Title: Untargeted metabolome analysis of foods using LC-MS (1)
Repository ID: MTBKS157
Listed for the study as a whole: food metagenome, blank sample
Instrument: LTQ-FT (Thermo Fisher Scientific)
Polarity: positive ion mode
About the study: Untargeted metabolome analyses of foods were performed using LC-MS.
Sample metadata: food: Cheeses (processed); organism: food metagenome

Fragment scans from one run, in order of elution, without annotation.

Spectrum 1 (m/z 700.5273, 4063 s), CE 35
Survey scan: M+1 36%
266.3071 = 14 | 337.3799 = 14 | 364.2766 = 100 | 551.3018 = 4 | 577.8074 = 3 | 582.3074 = 2 | 676.8790 = 4 | 682.4747 = 14

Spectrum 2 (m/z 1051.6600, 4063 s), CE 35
526.4191 = 10 | 534.2867 = 14 | 643.3646 = 8 | 779.4304 = 12 | 819.1498 = 11 | 912.8259 = 10 | 914.0200 = 24 | 929.7059 = 18 | 1021.9150 = 100 | 1023.5896 = 29 | 1029.0280 = 20 | 1033.2894 = 8 | 1035.3917 = 7 | 1036.2959 = 40

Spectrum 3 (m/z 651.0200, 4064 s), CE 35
184.2044 = 5 | 198.9950 = 6 | 219.1981 = 10 | 230.1187 = 6 | 247.0685 = 14 | 318.2634 = 21 | 499.4608 = 6 | 509.4506 = 15 | 525.9847 = 7 | 545.6081 = 7 | 569.0062 = 100 | 570.1536 = 7 | 606.8220 = 8 | 632.3433 = 8

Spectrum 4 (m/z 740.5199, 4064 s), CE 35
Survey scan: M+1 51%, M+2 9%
599.5157 = 100

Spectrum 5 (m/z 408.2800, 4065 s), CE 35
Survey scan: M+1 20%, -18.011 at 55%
151.0197 = 28 | 175.1635 = 36 | 262.0380 = 23 | 317.3526 = 35 | 323.3013 = 38 | 327.3600 = 39 | 359.0765 = 62 | 367.0567 = 24 | 372.2112 = 49 | 377.3100 = 49 | 390.2402 = 34 | 391.2984 = 94 | 393.0064 = 43 | 399.4402 = 100

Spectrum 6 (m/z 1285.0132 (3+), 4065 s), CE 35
1390.3342 = 7 | 1425.6675 = 8 | 1882.4279 = 18 | 1900.6525 = 17 | 1927.0614 = 23 | 1940.3362 = 11 | 1964.8009 = 41 | 1968.9352 = 14 | 1978.9078 = 53 | 1985.5328 = 14 | 1989.0178 = 43 | 1994.1283 = 8 | 1995.3993 = 17 | 1997.1560 = 100

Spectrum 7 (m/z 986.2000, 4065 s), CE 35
431.4574 = 17 | 534.8711 = 13 | 622.0846 = 12 | 635.1412 = 16 | 697.1478 = 27 | 782.6033 = 24 | 810.2428 = 28 | 835.1483 = 19 | 854.3988 = 17 | 856.4905 = 35 | 925.1858 = 100 | 947.7827 = 18 | 954.9937 = 30 | 968.1366 = 31

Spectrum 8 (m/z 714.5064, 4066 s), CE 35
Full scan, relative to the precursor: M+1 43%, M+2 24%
279.1420 = 6 | 360.8218 = 16 | 419.3293 = 14 | 448.3432 = 20 | 574.5212 = 19 | 575.6363 = 100 | 681.6210 = 2 | 697.6019 = 8 | 699.0146 = 8 | 707.4379 = 35

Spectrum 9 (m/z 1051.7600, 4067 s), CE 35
422.4859 = 11 | 665.2166 = 9 | 733.0549 = 30 | 764.3323 = 20 | 773.6165 = 5 | 778.7600 = 19 | 799.2699 = 24 | 923.6492 = 28 | 945.3615 = 9 | 953.7505 = 47 | 1036.2651 = 100 | 1039.5020 = 51

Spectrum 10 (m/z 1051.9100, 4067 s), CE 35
582.7689 = 24 | 730.7159 = 30 | 742.3174 = 28 | 767.2610 = 42 | 811.0634 = 38 | 898.6268 = 22 | 928.1096 = 57 | 938.8074 = 24 | 954.3256 = 100 | 992.1036 = 46 | 995.4462 = 19 | 1015.5889 = 24 | 1033.0801 = 76 | 1034.6503 = 27

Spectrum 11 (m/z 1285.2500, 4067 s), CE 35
595.9583 = 39 | 828.7845 = 15 | 841.5613 = 24 | 893.2117 = 15 | 898.8770 = 56 | 1060.6643 = 9 | 1137.2136 = 23 | 1153.0168 = 9 | 1230.6810 = 71 | 1231.5681 = 100 | 1245.8057 = 23 | 1251.5702 = 24

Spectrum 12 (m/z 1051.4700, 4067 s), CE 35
326.2469 = 25 | 624.8578 = 48 | 740.3055 = 18 | 788.5304 = 33 | 824.3824 = 100 | 893.7676 = 18 | 964.3151 = 61 | 997.7045 = 53 | 1001.8811 = 29 | 1006.5734 = 35 | 1013.3246 = 22 | 1023.5591 = 84 | 1027.2441 = 25 | 1033.1411 = 31

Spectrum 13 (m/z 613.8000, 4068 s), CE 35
303.3521 = 69 | 371.2076 = 27 | 492.0117 = 65 | 508.5204 = 29 | 531.3105 = 31 | 538.1906 = 48 | 542.4537 = 37 | 565.5992 = 34 | 568.0601 = 67 | 569.4160 = 33 | 571.0979 = 43 | 576.0400 = 36 | 597.2738 = 100 | 605.5950 = 91

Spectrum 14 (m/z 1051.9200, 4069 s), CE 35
355.8388 = 34 | 413.8671 = 24 | 557.6672 = 61 | 740.4197 = 28 | 779.6086 = 43 | 920.1409 = 98 | 936.4966 = 52 | 978.3135 = 12 | 1028.4041 = 49 | 1035.6201 = 100

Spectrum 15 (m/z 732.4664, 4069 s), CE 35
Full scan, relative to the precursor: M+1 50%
409.3835 = 54 | 485.5422 = 46 | 503.4849 = 73 | 532.0375 = 39 | 547.2415 = 37 | 551.1583 = 42 | 590.6707 = 100 | 598.4179 = 35 | 600.3903 = 57 | 616.7600 = 33 | 634.5323 = 43 | 670.4570 = 44 | 683.2744 = 73 | 692.2193 = 39

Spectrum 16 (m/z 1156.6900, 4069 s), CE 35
455.1873 = 15 | 475.3667 = 18 | 583.2010 = 12 | 682.2772 = 69 | 705.3107 = 17 | 714.0668 = 32 | 840.2562 = 27 | 890.6383 = 22 | 973.2861 = 22 | 1007.5345 = 100 | 1057.6685 = 31 | 1112.5265 = 42 | 1120.3707 = 33 | 1133.9158 = 83

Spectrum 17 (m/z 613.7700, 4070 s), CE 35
247.2828 = 30 | 288.7744 = 40 | 316.3652 = 32 | 358.1453 = 47 | 400.3121 = 35 | 408.8103 = 47 | 496.5214 = 85 | 523.2730 = 28 | 531.6367 = 27 | 555.0199 = 64 | 559.4742 = 58 | 567.7454 = 47 | 578.1400 = 44 | 581.1133 = 100

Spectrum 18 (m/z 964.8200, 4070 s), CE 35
660.3648 = 23 | 763.5025 = 100 | 772.1058 = 25 | 877.4006 = 26 | 878.3741 = 25 | 887.8881 = 35 | 909.5532 = 23 | 919.1514 = 29 | 919.9623 = 41 | 922.3021 = 61 | 928.4612 = 55 | 941.1603 = 67 | 943.4751 = 48 | 946.5283 = 92

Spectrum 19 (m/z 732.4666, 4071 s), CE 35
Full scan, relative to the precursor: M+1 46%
342.3958 = 28 | 547.7651 = 46 | 560.4064 = 32 | 575.5027 = 35 | 590.5604 = 100 | 591.6952 = 66 | 616.4774 = 50 | 672.8432 = 100 | 679.2870 = 86 | 682.4574 = 34 | 713.5841 = 52 | 715.0552 = 53 | 723.0676 = 52 | 725.2362 = 29

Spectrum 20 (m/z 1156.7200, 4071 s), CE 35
510.2792 = 32 | 653.5616 = 27 | 682.5262 = 88 | 722.5164 = 26 | 958.7491 = 30 | 989.6884 = 79 | 1007.4425 = 37 | 1011.2114 = 59 | 1031.9821 = 23 | 1057.9822 = 15 | 1065.9995 = 27 | 1112.5613 = 54 | 1132.9399 = 100

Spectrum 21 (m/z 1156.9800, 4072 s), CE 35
399.1956 = 17 | 554.5369 = 52 | 583.2627 = 45 | 928.8252 = 44 | 987.8982 = 13 | 1007.0520 = 20 | 1012.1538 = 24 | 1112.6436 = 12 | 1136.1140 = 14 | 1137.4026 = 100 | 1138.6117 = 14

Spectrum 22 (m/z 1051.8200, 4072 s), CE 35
531.4886 = 15 | 699.1984 = 11 | 707.4109 = 18 | 791.3008 = 22 | 801.3882 = 18 | 882.6133 = 12 | 892.4847 = 37 | 899.6782 = 24 | 925.7213 = 16 | 964.3340 = 30 | 977.7817 = 17 | 984.8606 = 13 | 1029.1747 = 100 | 1033.1869 = 13

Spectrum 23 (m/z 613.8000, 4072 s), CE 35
237.0741 = 23 | 448.0649 = 32 | 453.3398 = 57 | 476.9236 = 100 | 480.3535 = 59 | 492.3260 = 23 | 495.6535 = 44 | 572.2531 = 19 | 572.8882 = 77 | 595.6744 = 74

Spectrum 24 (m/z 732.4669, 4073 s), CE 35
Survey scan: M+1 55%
348.2739 = 24 | 363.4471 = 25 | 410.9799 = 30 | 479.1927 = 26 | 533.8763 = 32 | 590.3610 = 58 | 591.0169 = 28 | 591.7806 = 33 | 658.4112 = 56 | 673.4977 = 34 | 676.1063 = 35 | 690.6378 = 34 | 705.0103 = 32 | 714.4876 = 100

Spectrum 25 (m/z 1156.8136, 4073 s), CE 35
603.9467 = 100 | 682.4882 = 57 | 694.5068 = 40 | 765.3102 = 45 | 811.5145 = 35 | 880.2433 = 74 | 907.1088 = 57 | 958.0182 = 25 | 1020.8184 = 68 | 1094.3558 = 56 | 1127.1010 = 72 | 1129.5818 = 28 | 1139.8035 = 52 | 1141.8381 = 39

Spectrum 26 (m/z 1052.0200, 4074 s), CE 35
381.2607 = 26 | 513.5854 = 40 | 567.9836 = 42 | 788.9875 = 56 | 806.6241 = 29 | 876.5146 = 28 | 986.6201 = 60 | 1011.3264 = 17 | 1017.4727 = 13 | 1025.3180 = 23 | 1037.5486 = 100

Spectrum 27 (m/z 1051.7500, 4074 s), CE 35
326.0014 = 32 | 388.4241 = 25 | 552.3938 = 86 | 731.1614 = 16 | 782.5081 = 18 | 818.1304 = 100 | 888.0256 = 52 | 888.6641 = 43 | 919.8711 = 78 | 923.5441 = 18 | 950.1593 = 45 | 1005.7219 = 12

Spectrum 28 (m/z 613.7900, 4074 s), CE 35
313.1586 = 46 | 351.2162 = 30 | 444.0656 = 39 | 453.1317 = 27 | 456.8201 = 17 | 509.3826 = 18 | 533.9344 = 99 | 554.4682 = 21 | 569.9939 = 23 | 586.5306 = 37 | 594.1520 = 57 | 595.2978 = 100 | 596.2644 = 36 | 603.9468 = 34

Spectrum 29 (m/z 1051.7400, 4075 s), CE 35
603.2870 = 6 | 732.5156 = 7 | 780.7101 = 12 | 900.7401 = 14 | 919.6719 = 49 | 931.2615 = 36 | 959.9103 = 12 | 987.5631 = 15 | 1000.6982 = 100 | 1023.1692 = 8 | 1032.3713 = 12 | 1033.2325 = 45 | 1036.3469 = 75 | 1048.8962 = 10

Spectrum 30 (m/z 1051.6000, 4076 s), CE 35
326.3086 = 13 | 612.4489 = 62 | 676.7298 = 57 | 841.0518 = 28 | 877.4358 = 22 | 878.7397 = 13 | 887.7028 = 32 | 888.7560 = 23 | 891.4288 = 55 | 910.6008 = 98 | 967.4397 = 38 | 982.4786 = 34 | 997.6892 = 100

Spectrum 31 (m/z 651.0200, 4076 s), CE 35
219.2048 = 8 | 246.9597 = 29 | 365.4498 = 4 | 463.1170 = 5 | 509.5640 = 14 | 560.6481 = 6 | 569.3430 = 100 | 570.2187 = 6 | 572.0780 = 38 | 596.2042 = 3 | 610.2559 = 23 | 633.5031 = 11 | 634.6211 = 32

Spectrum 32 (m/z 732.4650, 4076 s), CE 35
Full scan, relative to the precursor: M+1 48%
267.3115 = 18 | 390.0416 = 13 | 438.7207 = 13 | 547.7611 = 23 | 600.6813 = 13 | 603.2336 = 34 | 653.2978 = 13 | 702.6053 = 24 | 706.1076 = 13 | 712.1144 = 26 | 714.6125 = 30 | 715.4654 = 16 | 718.2491 = 100 | 718.9955 = 69

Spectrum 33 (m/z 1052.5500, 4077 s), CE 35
471.4880 = 6 | 491.3378 = 18 | 570.2847 = 15 | 592.2026 = 5 | 735.4751 = 100 | 788.5947 = 8 | 806.3682 = 28 | 809.5281 = 5 | 887.5859 = 51 | 1014.6841 = 5 | 1019.8915 = 8 | 1022.1599 = 7 | 1034.6880 = 7 | 1035.8077 = 5

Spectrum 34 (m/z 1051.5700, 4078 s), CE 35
371.4404 = 4 | 626.4039 = 11 | 1015.8094 = 13 | 1021.7109 = 100

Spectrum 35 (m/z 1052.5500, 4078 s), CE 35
321.2657 = 5 | 486.9043 = 5 | 491.3677 = 18 | 542.2938 = 5 | 570.3041 = 21 | 600.3140 = 5 | 717.4584 = 5 | 735.4463 = 100 | 806.4147 = 57 | 816.1191 = 7 | 826.2299 = 6 | 887.4330 = 76 | 950.5946 = 5 | 1034.5322 = 10

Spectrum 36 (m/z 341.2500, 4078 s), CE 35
106.9020 = 3 | 135.1354 = 3 | 163.1929 = 2 | 165.1921 = 4 | 175.1962 = 4 | 209.0092 = 3 | 211.0854 = 2 | 281.1550 = 3 | 323.3030 = 100 | 331.8716 = 4

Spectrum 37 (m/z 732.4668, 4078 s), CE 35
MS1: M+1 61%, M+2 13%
357.2496 = 96 | 437.2584 = 100 | 477.4390 = 37 | 517.7706 = 13 | 568.6771 = 62 | 590.4661 = 21 | 668.6111 = 42 | 669.4818 = 41

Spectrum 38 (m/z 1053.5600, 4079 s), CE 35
471.2944 = 17 | 490.9049 = 15 | 491.5594 = 22 | 492.5185 = 16 | 570.5329 = 9 | 644.1552 = 11 | 735.4691 = 66 | 736.3405 = 100 | 788.4531 = 15 | 789.4313 = 10 | 807.2620 = 64 | 887.4208 = 39 | 888.6681 = 78 | 936.2028 = 18

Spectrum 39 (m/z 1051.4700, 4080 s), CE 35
661.5823 = 64 | 751.7499 = 62 | 959.5338 = 100

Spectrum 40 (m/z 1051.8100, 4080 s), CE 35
326.3467 = 19 | 485.4131 = 25 | 600.9999 = 76 | 673.4081 = 29 | 704.2823 = 30 | 756.9900 = 31 | 779.7057 = 40 | 850.9005 = 22 | 905.4952 = 42 | 997.0784 = 30 | 1007.3486 = 32 | 1007.9806 = 100 | 1035.4602 = 38 | 1041.4761 = 47

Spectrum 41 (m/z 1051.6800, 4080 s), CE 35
425.6552 = 24 | 541.5629 = 13 | 625.7715 = 25 | 638.6260 = 15 | 800.7423 = 20 | 879.6301 = 100 | 912.7148 = 16 | 920.6514 = 17 | 974.9352 = 9 | 989.0359 = 30 | 1021.4280 = 42 | 1022.3346 = 40 | 1023.7977 = 28

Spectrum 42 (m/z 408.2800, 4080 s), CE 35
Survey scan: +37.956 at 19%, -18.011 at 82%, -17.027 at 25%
147.1613 = 21 | 170.9120 = 19 | 198.9483 = 17 | 223.0506 = 44 | 231.2601 = 24 | 249.0066 = 23 | 268.7788 = 24 | 285.2396 = 19 | 337.2690 = 26 | 341.2954 = 99 | 362.2623 = 40 | 367.1559 = 22 | 387.7436 = 18 | 390.7248 = 100

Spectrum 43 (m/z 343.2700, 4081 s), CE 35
240.2292 = 3 | 307.2903 = 5 | 325.2773 = 100

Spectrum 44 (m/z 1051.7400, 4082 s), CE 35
404.8795 = 55 | 447.8087 = 16 | 576.4723 = 100 | 623.1837 = 26 | 662.4016 = 10 | 715.9284 = 12 | 842.9155 = 54 | 911.9796 = 44 | 920.7181 = 49 | 921.6327 = 21 | 1006.8479 = 38 | 1033.5945 = 36 | 1034.8203 = 31

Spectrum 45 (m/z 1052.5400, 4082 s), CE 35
420.1143 = 7 | 491.3643 = 27 | 562.6254 = 6 | 570.2771 = 6 | 641.4854 = 10 | 643.2778 = 6 | 735.3984 = 100 | 788.3407 = 20 | 806.3042 = 42 | 816.4625 = 7 | 887.4391 = 63 | 945.1991 = 9 | 1006.6061 = 6 | 1017.5454 = 16

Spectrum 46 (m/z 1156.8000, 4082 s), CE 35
552.0562 = 39 | 643.5409 = 37 | 665.3428 = 36 | 898.6296 = 48 | 911.6466 = 39 | 960.3932 = 38 | 994.0524 = 94 | 1107.3861 = 36 | 1110.6921 = 68 | 1119.5819 = 100 | 1120.8674 = 41 | 1124.1866 = 43 | 1127.1069 = 32 | 1139.0793 = 26

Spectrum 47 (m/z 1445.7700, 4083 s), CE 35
498.8074 = 19 | 958.4838 = 18 | 1087.6077 = 23 | 1094.6301 = 20 | 1151.8489 = 47 | 1152.7358 = 35 | 1170.6915 = 36 | 1203.3336 = 33 | 1231.9714 = 14 | 1260.2271 = 33 | 1287.8984 = 100 | 1314.9485 = 43 | 1330.0995 = 90 | 1429.1246 = 17

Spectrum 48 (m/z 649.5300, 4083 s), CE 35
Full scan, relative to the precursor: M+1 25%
184.0096 = 100 | 351.3559 = 18 | 389.3345 = 11 | 463.4163 = 30 | 481.5359 = 6 | 524.0487 = 6 | 543.2726 = 25 | 558.1571 = 30 | 589.5490 = 36 | 613.4988 = 44 | 617.2903 = 18 | 631.4194 = 92

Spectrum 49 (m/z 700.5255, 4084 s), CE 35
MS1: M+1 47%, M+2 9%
337.3485 = 19 | 362.2979 = 3 | 364.3580 = 100 | 559.6464 = 4 | 682.5002 = 12 | 683.4802 = 2 | 685.6484 = 6

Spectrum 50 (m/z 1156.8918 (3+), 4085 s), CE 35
682.4789 = 7 | 1436.9679 = 7 | 1876.1674 = 25 | 1882.4519 = 7 | 1896.8356 = 5 | 1936.8878 = 100 | 1948.8044 = 18 | 1955.3625 = 6 | 1968.4523 = 5 | 1976.3894 = 35 | 1977.5573 = 40 | 1983.3391 = 41 | 1996.4938 = 43 | 1997.7933 = 15

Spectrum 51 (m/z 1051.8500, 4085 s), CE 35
651.3037 = 38 | 759.3000 = 31 | 1036.6038 = 43 | 1043.1406 = 100

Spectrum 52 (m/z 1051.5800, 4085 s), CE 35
461.3063 = 10 | 474.0835 = 13 | 674.2208 = 50 | 852.8511 = 100 | 920.3539 = 100 | 929.9115 = 96 | 934.5331 = 33

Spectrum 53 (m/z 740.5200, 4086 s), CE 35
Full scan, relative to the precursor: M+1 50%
599.5369 = 100

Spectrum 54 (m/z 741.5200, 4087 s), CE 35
502.7088 = 2 | 599.9573 = 55 | 600.7067 = 100 | 704.4691 = 2 | 723.3677 = 6

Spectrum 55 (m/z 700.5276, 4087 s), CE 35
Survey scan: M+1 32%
337.3170 = 21 | 364.3721 = 100 | 604.7725 = 4 | 668.3532 = 2 | 682.5480 = 8

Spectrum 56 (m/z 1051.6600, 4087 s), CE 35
442.5099 = 12 | 453.5471 = 15 | 457.9839 = 12 | 537.7261 = 15 | 602.0070 = 12 | 745.4496 = 9 | 920.6970 = 36 | 929.0720 = 48 | 971.3402 = 9 | 975.6855 = 9 | 996.9904 = 51 | 1001.3364 = 54 | 1023.2051 = 100 | 1034.2268 = 27

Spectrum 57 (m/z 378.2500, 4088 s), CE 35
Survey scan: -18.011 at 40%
123.0164 = 19 | 126.8337 = 22 | 163.0964 = 14 | 189.1867 = 12 | 209.2629 = 20 | 210.8621 = 12 | 216.7516 = 24 | 240.8490 = 22 | 329.0779 = 20 | 342.9990 = 100 | 346.2210 = 17 | 360.2462 = 73 | 361.0115 = 81 | 370.3078 = 35

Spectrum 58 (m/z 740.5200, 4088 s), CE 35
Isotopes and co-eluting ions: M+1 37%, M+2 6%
599.5220 = 100

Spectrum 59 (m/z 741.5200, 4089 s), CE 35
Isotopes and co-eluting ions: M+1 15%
573.9373 = 3 | 599.9063 = 48 | 600.6389 = 100 | 686.0336 = 4

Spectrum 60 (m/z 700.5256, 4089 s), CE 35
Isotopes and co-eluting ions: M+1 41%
282.2979 = 6 | 286.9932 = 3 | 360.2138 = 6 | 364.3426 = 100 | 389.3013 = 3 | 523.6454 = 4 | 551.4776 = 2 | 553.4407 = 3 | 603.2037 = 2 | 607.5369 = 9 | 651.2726 = 4 | 664.0633 = 3 | 675.6843 = 3 | 682.4227 = 15

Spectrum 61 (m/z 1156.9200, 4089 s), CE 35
421.4795 = 23 | 682.5648 = 16 | 899.0437 = 8 | 1007.8571 = 4 | 1018.6912 = 8 | 1125.8091 = 100 | 1130.6248 = 14

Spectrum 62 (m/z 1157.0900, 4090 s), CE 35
455.3599 = 24 | 637.8062 = 19 | 876.0070 = 21 | 898.6219 = 18 | 938.0071 = 18 | 958.5121 = 28 | 960.6515 = 57 | 979.3717 = 22 | 1007.5864 = 36 | 1021.7161 = 18 | 1051.6069 = 82 | 1093.8660 = 63 | 1094.9292 = 37 | 1115.5090 = 100

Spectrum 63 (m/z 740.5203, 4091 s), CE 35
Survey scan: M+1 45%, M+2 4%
599.6152 = 100

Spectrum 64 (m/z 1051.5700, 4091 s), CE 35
326.2468 = 62 | 407.0765 = 54 | 555.4415 = 34 | 567.5785 = 19 | 603.4337 = 22 | 879.9331 = 24 | 888.6042 = 36 | 902.3925 = 60 | 930.9025 = 48 | 935.0988 = 27 | 937.1545 = 19 | 982.6112 = 84 | 999.7749 = 100 | 1027.8274 = 58

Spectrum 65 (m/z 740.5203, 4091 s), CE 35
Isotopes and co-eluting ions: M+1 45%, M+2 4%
468.4811 = 3 | 496.2173 = 3 | 520.6075 = 3 | 591.5694 = 4 | 595.4727 = 12 | 599.5684 = 8 | 600.5718 = 10 | 601.5919 = 100 | 605.1838 = 3 | 684.5402 = 5 | 698.4530 = 3 | 705.9905 = 3 | 724.0591 = 4 | 725.1889 = 5

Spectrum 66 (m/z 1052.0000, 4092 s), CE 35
490.9148 = 18 | 718.5422 = 17 | 735.7201 = 16 | 859.7711 = 28 | 921.5996 = 40 | 929.2122 = 100 | 940.5798 = 41 | 1000.7751 = 24 | 1002.9889 = 19 | 1020.4478 = 18 | 1028.9348 = 35 | 1033.3334 = 60 | 1034.5935 = 50 | 1035.6516 = 15

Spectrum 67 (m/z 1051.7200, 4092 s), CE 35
494.1649 = 41 | 510.0639 = 27 | 713.5800 = 20 | 734.3784 = 39 | 750.2662 = 44 | 779.0768 = 48 | 796.2410 = 100 | 834.9871 = 41 | 835.7611 = 16 | 886.6162 = 14 | 969.0759 = 32 | 976.1012 = 32 | 985.5669 = 49 | 1012.1744 = 45

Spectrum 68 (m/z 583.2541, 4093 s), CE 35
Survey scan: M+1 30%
269.1119 = 6 | 297.1648 = 100 | 298.0810 = 5 | 299.2865 = 9 | 313.1913 = 4 | 397.4813 = 5 | 461.1014 = 4 | 498.1398 = 4 | 509.3703 = 4 | 523.1171 = 6 | 524.0959 = 4 | 539.3584 = 11 | 565.5217 = 39 | 566.4398 = 8

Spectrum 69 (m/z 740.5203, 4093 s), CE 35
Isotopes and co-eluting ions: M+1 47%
369.1720 = 2 | 397.2524 = 4 | 478.3015 = 5 | 496.2856 = 4 | 576.9237 = 2 | 595.3191 = 4 | 599.5192 = 5 | 600.8899 = 22 | 601.5591 = 100 | 643.6773 = 4 | 716.1760 = 4

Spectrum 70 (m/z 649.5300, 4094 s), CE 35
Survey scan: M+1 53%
243.2875 = 100 | 274.3129 = 64 | 551.4269 = 42 | 613.6160 = 27 | 631.5844 = 57

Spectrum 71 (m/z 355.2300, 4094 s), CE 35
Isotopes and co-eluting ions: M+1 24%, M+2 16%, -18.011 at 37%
179.2166 = 3 | 210.9927 = 3 | 223.1147 = 2 | 224.9676 = 7 | 255.2330 = 4 | 266.9574 = 5 | 309.3461 = 3 | 313.8380 = 34 | 319.3043 = 4 | 331.3083 = 6 | 337.2197 = 100

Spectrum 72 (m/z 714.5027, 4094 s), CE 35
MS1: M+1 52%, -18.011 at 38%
251.2383 = 3 | 393.3056 = 6 | 516.0466 = 2 | 549.9586 = 3 | 551.4046 = 2 | 570.3517 = 10 | 573.6851 = 8 | 574.5823 = 31 | 575.6302 = 100 | 614.1383 = 7 | 688.3196 = 4 | 695.5320 = 9 | 697.6895 = 4 | 699.3239 = 4

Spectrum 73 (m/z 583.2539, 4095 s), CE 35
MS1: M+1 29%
269.3222 = 5 | 297.1881 = 100 | 298.2363 = 8 | 299.1376 = 8 | 460.3354 = 5 | 466.0945 = 4 | 510.2203 = 6 | 523.5582 = 5 | 528.7482 = 4 | 538.4116 = 3 | 539.5776 = 4 | 564.7120 = 9 | 565.4325 = 28 | 566.3543 = 9

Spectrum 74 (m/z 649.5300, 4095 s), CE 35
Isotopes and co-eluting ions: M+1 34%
184.2184 = 57 | 491.3112 = 20 | 517.3918 = 29 | 532.3561 = 24 | 534.2122 = 23 | 547.4433 = 27 | 571.4326 = 35 | 573.1643 = 30 | 595.0272 = 77 | 603.1153 = 25 | 608.3969 = 22 | 631.1577 = 23 | 632.8395 = 46 | 640.2533 = 100

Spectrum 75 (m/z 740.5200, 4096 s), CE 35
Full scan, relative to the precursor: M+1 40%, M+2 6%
284.0192 = 3 | 365.2737 = 6 | 427.6819 = 3 | 481.2434 = 3 | 496.3832 = 4 | 523.7580 = 4 | 589.1251 = 5 | 595.3298 = 3 | 601.6418 = 100 | 607.6009 = 7 | 625.2407 = 5 | 654.3083 = 3 | 659.5616 = 4 | 699.2842 = 5

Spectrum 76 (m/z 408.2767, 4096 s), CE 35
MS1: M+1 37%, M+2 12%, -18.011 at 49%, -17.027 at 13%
245.9120 = 8 | 320.2076 = 11 | 337.3006 = 12 | 341.3396 = 20 | 359.2592 = 20 | 361.9116 = 14 | 363.4465 = 22 | 367.3148 = 12 | 372.7337 = 16 | 376.7414 = 12 | 390.3695 = 100 | 391.1658 = 61 | 398.9079 = 10 | 399.7237 = 8

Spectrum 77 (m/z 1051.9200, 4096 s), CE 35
471.1721 = 25 | 625.5663 = 16 | 714.1900 = 28 | 781.5208 = 18 | 846.8645 = 12 | 857.2811 = 44 | 870.4712 = 28 | 889.1292 = 27 | 920.0055 = 19 | 937.3973 = 100 | 958.7963 = 13 | 974.4458 = 59 | 1034.8643 = 13 | 1035.7444 = 26

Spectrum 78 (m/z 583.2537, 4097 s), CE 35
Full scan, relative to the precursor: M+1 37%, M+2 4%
209.2600 = 2 | 253.1886 = 3 | 269.2224 = 7 | 297.1949 = 100 | 298.2501 = 4 | 299.2480 = 14 | 510.3425 = 2 | 523.4938 = 3 | 538.3558 = 4 | 539.4211 = 8 | 555.2588 = 5 | 564.4981 = 4 | 565.4026 = 26 | 566.4055 = 13

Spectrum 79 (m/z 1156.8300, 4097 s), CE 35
334.7120 = 13 | 338.0195 = 23 | 447.0059 = 12 | 682.3491 = 16 | 698.3165 = 30 | 731.1262 = 16 | 826.3969 = 32 | 950.9093 = 9 | 960.4708 = 12 | 1007.5779 = 53 | 1077.4768 = 9 | 1102.2192 = 100 | 1130.9576 = 19 | 1138.1705 = 45

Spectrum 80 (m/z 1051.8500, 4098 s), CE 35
441.6562 = 15 | 496.2899 = 9 | 575.4991 = 19 | 584.6437 = 13 | 700.5291 = 14 | 798.1522 = 30 | 822.1367 = 11 | 879.2667 = 9 | 921.7838 = 9 | 974.6648 = 56 | 985.7400 = 17 | 1011.8800 = 15 | 1023.5012 = 100 | 1025.6406 = 22

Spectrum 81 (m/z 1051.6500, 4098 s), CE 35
711.4659 = 23 | 841.0081 = 61 | 924.7891 = 36 | 978.1876 = 68 | 990.2747 = 11 | 1030.6501 = 50 | 1033.0095 = 100 | 1033.8569 = 78 | 1034.4934 = 20 | 1043.1438 = 43

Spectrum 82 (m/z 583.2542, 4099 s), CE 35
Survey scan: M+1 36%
237.0620 = 2 | 269.2280 = 5 | 297.1736 = 100 | 298.2188 = 23 | 299.2533 = 9 | 300.1278 = 2 | 510.3414 = 3 | 539.5065 = 6 | 540.4197 = 3 | 555.4370 = 3 | 565.3779 = 27 | 566.3679 = 11 | 567.4455 = 5

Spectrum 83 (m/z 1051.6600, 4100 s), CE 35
616.8484 = 6 | 723.4581 = 4 | 725.3691 = 7 | 751.7188 = 10 | 789.7028 = 15 | 888.8837 = 5 | 936.9119 = 7 | 975.1218 = 4 | 1008.7175 = 87 | 1010.1677 = 17 | 1015.3306 = 9 | 1021.9482 = 100 | 1025.3464 = 20 | 1036.1567 = 20

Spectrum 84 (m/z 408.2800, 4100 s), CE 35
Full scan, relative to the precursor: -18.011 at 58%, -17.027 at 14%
155.0977 = 12 | 246.9563 = 9 | 262.9896 = 14 | 318.8579 = 12 | 337.3187 = 12 | 355.2506 = 12 | 362.3959 = 18 | 364.1771 = 20 | 372.9883 = 53 | 378.4423 = 10 | 380.2218 = 12 | 390.3518 = 100 | 391.3640 = 26 | 399.3023 = 44

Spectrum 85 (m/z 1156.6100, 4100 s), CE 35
583.6212 = 26 | 681.9048 = 12 | 682.5306 = 5 | 779.3775 = 18 | 1007.6787 = 100 | 1009.9502 = 19 | 1025.0837 = 11 | 1043.4182 = 83 | 1077.7574 = 20 | 1097.3176 = 10 | 1112.7109 = 46 | 1118.2627 = 24 | 1128.7552 = 53 | 1138.6785 = 8

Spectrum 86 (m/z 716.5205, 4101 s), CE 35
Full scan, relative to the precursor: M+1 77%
402.2485 = 4 | 511.5377 = 4 | 533.1932 = 4 | 549.1067 = 4 | 574.7129 = 24 | 575.5694 = 100 | 613.6502 = 6 | 657.0237 = 4 | 681.2433 = 8 | 686.3788 = 8 | 688.5762 = 11 | 689.4190 = 4 | 697.2177 = 7 | 699.3440 = 4

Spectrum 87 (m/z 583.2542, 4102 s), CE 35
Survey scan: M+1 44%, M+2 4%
209.1963 = 2 | 237.2343 = 3 | 269.1240 = 4 | 297.1831 = 100 | 298.2145 = 15 | 299.3322 = 12 | 461.4095 = 3 | 524.4252 = 3 | 539.3734 = 5 | 540.3969 = 3 | 555.2716 = 3 | 565.4296 = 17 | 566.4359 = 11 | 567.3472 = 3

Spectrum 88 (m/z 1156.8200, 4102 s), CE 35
334.2680 = 36 | 506.9701 = 35 | 527.4794 = 16 | 566.8047 = 16 | 583.4011 = 32 | 585.8135 = 29 | 627.5118 = 15 | 836.2137 = 32 | 1007.8013 = 22 | 1139.8933 = 100 | 1141.2264 = 29

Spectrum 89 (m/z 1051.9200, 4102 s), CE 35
327.0754 = 21 | 804.6497 = 45 | 832.1528 = 100 | 848.6022 = 36 | 939.7739 = 38 | 1016.5778 = 38

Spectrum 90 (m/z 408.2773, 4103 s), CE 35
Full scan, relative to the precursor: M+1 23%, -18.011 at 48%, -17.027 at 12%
205.1892 = 6 | 238.0717 = 8 | 269.1048 = 6 | 271.3274 = 8 | 301.3416 = 6 | 336.0763 = 8 | 341.3335 = 41 | 355.2909 = 9 | 359.4253 = 13 | 372.6794 = 7 | 376.1215 = 16 | 380.4486 = 22 | 390.3686 = 100 | 391.1520 = 49

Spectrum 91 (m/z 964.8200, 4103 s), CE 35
293.3523 = 58 | 576.9700 = 55 | 719.6968 = 46 | 782.9319 = 50 | 818.6110 = 84 | 867.0611 = 100 | 875.4123 = 38 | 889.8550 = 76 | 909.4140 = 61 | 933.1911 = 62 | 938.6550 = 73 | 940.7178 = 77 | 945.9300 = 39 | 948.3193 = 58
